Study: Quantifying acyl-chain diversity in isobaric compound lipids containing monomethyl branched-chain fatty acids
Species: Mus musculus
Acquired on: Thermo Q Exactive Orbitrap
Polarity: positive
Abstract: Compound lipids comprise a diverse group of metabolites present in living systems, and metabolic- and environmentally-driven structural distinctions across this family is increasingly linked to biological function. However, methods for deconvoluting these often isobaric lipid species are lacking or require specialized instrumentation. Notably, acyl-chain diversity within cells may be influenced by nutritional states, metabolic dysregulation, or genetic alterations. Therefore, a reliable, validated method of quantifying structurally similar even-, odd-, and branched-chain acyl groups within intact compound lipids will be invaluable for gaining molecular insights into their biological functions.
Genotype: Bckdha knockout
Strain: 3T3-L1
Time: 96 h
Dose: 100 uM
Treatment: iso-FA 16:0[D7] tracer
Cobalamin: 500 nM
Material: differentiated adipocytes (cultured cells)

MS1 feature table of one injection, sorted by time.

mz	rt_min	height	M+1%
785.5800	20.13	3.6e5	-
820.6419	20.14	2.4e6	49
706.5726	20.14	4.6e5	63
1221.3459	20.14	3.8e5	83
810.6628	20.14	3.7e5	-
629.5495	20.16	1.4e6	43
712.5262	20.16	1.1e6	47
666.6392	20.16	5.6e5	48
848.5554	20.16	3.5e5	47
814.5325	20.17	8.1e5	41
783.6345	20.17	7.3e5	57
858.5968	20.17	6.9e5	49
560.5005	20.18	2.8e6	38
816.6079	20.18	1.0e6	54
625.6231	20.18	7.9e5	57
264.2679	20.18	6.3e5	23
797.5803	20.18	6.3e5	-
639.6385	20.18	4.5e5	40
950.7773	20.18	4.2e5	59
842.6237	20.18	4.1e5	51
611.6073	20.18	3.5e5	44
738.5425	20.20	3.1e6	45
732.5546	20.20	1.2e6	41
733.5872	20.20	9.0e5	-
801.6122	20.20	6.2e5	50
758.5691	20.20	6.1e5	55
822.7527	20.20	5.1e5	-
732.5869	20.20	4.7e5	-
803.6636	20.20	3.3e5	45
582.5561	20.20	3.2e5	48
684.2022	20.23	2.2e6	56
692.5214	20.23	7.1e5	42
779.6029	20.23	6.0e5	43
584.5608	20.23	5.1e5	43
776.5582	20.24	1.2e6	46
777.6488	20.24	1.1e6	55
747.5995	20.26	1.9e6	-
608.5242	20.26	8.7e5	42
772.5242	20.26	7.7e5	54
724.6117	20.26	7.6e5	-
